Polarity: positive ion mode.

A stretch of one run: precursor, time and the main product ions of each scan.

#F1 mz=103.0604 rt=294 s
76.9337   55 / 77.0398   100 / 82.9355   61 / 84.9622   74 /
95.0504   68 / 96.0680   63

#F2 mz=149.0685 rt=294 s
77.0425   7 / 79.0534   21 / 84.0431   8 / 91.0571   15 /
93.0639   3 / 93.0713   4 / 95.0489   3 / 102.0443   4 /
103.0531   100 / 104.0568   10 / 105.0495   8 / 105.0680   4 /
106.0652   4 / 107.0481   19 / 118.9792   4 / 121.0274   8 /
121.0621   5 / 131.0915   3 / 147.0490   4

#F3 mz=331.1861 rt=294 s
93.0710   4 / 103.0550   17 / 120.0809   100 / 121.0840   9 /
166.0862   64 / 167.0894   5

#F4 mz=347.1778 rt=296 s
84.0489   11 / 86.0636   10 / 104.0614   10 / 120.0808   26 /
140.1030   9 / 145.0744   12 / 148.0489   16 / 148.0912   13 /
187.0861   11 / 196.0985   16 / 216.0786   10 / 219.1357   51 /
226.1176   14 / 285.2926   11 / 286.1435   14 / 304.1494   100 /
304.1783   9 / 305.1616   10 / 312.1214   22 / 329.1453   34 /
330.1290   96 / 331.1447   42

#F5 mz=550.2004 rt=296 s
120.0810   29 / 120.0965   14 / 166.0862   19 / 167.0835   8 /
176.0171   13 / 192.0125   17 / 200.0441   9 / 201.9909   8 /
210.0523   9 / 238.0063   12 / 238.0178   14 / 339.0787   11 /
340.0846   34 / 340.8201   8 / 357.0180   8 / 372.0963   8 /
383.0934   8 / 385.0840   100 / 385.1170   11 / 386.0895   10 /
387.0967   27 / 426.1082   13

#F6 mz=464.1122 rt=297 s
136.0619   7 / 162.0775   22 / 188.0600   8 / 192.0522   16 /
206.0677   4 / 234.0631   7 / 252.0723   100 / 252.1126   4 /
253.0752   14

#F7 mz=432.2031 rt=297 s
91.0546   13 / 120.0811   100 / 122.0579   13 / 136.0628   35 /
145.0602   12 / 166.0561   14 / 166.0846   62 / 196.0200   13 /
200.0753   18 / 238.0839   13 / 249.0202   13 / 252.0976   14 /
303.9461   13 / 311.0759   14 / 329.1204   12 / 335.9765   13 /
349.0250   13 / 373.8287   12 / 379.1635   13 / 385.0930   20 /
401.9537   12 / 430.1520   15

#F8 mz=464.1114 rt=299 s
136.0618   7 / 148.0625   4 / 162.0783   13 / 188.0560   10 /
192.0498   19 / 206.0668   11 / 234.0624   7 / 252.0717   100 /
253.0755   12

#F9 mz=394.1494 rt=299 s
84.0472   35 / 120.0433   52 / 120.0837   40 / 129.0649   48 /
130.0538   38 / 130.0669   40 / 131.0442   31 / 147.0484   33 /
156.0414   38 / 175.0386   80 / 176.0668   48 / 186.0542   33 /
192.0695   34 / 202.0483   93 / 202.0642   34 / 247.0686   41 /
247.0835   31 / 248.0555   77 / 265.0828   100 / 331.0927   72 /
376.1151   58 / 376.1278   35

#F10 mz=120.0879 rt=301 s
91.0526   21 / 103.0547   95 / 103.0955   5 / 113.9621   11 /
117.9163   7 / 118.0871   100 / 118.1092   10

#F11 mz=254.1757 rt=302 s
88.0404   9 / 95.0644   5 / 102.9774   4 / 107.0465   5 /
110.0753   5 / 118.0675   7 / 121.0470   4 / 123.0796   5 /
124.0822   5 / 125.0714   19 / 142.0477   8 / 152.1208   5 /
164.0344   4 / 167.1223   7 / 192.1013   5 / 193.0826   23 /
194.1558   12 / 195.1112   100 / 196.1142   11 / 206.9379   5 /
208.0801   5 / 216.1146   5

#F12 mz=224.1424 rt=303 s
79.0534   13 / 91.0539   56 / 93.0687   36 / 105.0470   7 /
106.0735   8 / 107.0488   9 / 116.0585   6 / 121.0648   33 /
121.0784   18 / 145.0417   6 / 162.0586   28 / 165.0543   100 /
165.0771   7 / 166.0566   31 / 166.9430   6 / 167.0351   28 /
178.1030   6 / 180.0647   10 / 180.0745   14 / 191.0348   8 /
209.0436   23 / 222.1179   10
